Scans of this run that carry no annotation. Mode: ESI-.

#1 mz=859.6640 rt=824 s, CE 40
strong (>30%): 61.987 78.958 115.919 799.672
medium (5-30%): 158.975 168.042

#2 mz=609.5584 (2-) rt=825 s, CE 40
strong (>30%): 85.688 102.915 114.706 204.789 226.994 388.983 563.550 614.364 904.432

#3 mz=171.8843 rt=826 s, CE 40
strong (>30%): 58.028 61.987 125.891 128.107 130.086
medium (5-30%): 112.075 154.086 171.883

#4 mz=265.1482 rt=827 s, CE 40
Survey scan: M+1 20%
strong (>30%): 96.959 265.148
medium (5-30%): 178.991 216.990 244.984
weak (<5%): 224.998

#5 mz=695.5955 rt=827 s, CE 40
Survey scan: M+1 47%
strong (>30%): 61.987

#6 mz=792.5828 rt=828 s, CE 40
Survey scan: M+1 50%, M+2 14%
strong (>30%): 115.920
medium (5-30%): 57.036 158.975 217.127 274.139

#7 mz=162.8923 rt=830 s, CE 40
strong (>30%): 162.893
medium (5-30%): 92.994 142.992 145.890
weak (<5%): 61.987 66.998 68.994 69.969 79.956 94.992 116.920 116.928 118.992 119.049

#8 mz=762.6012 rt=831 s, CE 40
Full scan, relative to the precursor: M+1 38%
strong (>30%): 61.987

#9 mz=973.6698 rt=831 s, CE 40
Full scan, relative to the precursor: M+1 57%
strong (>30%): 115.919 158.975
weak (<5%): 99.924 116.927

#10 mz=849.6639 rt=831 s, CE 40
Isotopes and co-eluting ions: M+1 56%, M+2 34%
strong (>30%): 78.958 799.672
medium (5-30%): 168.042
weak (<5%): 168.029 618.688 652.631

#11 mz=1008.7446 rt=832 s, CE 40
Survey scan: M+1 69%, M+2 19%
strong (>30%): 78.958 90.932 91.930 149.936 327.234 1008.743
medium (5-30%): 78.049 89.924 90.922 93.946 111.848 147.920 152.994 157.801 192.930 193.927 283.243 618.358

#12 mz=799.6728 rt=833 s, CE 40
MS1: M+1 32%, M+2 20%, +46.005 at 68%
strong (>30%): 78.958 799.672
medium (5-30%): 168.042

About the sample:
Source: Mus musculus
Acquired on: Thermo Q Exactive Plus Orbitrap
Material: heart
Treatment: transverse aortic constriction
Method: negative ion mode, reversed phase C18
Genotype: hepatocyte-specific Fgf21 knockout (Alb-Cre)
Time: 8 weeks post-surgery
Run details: sample source: Heart
Study: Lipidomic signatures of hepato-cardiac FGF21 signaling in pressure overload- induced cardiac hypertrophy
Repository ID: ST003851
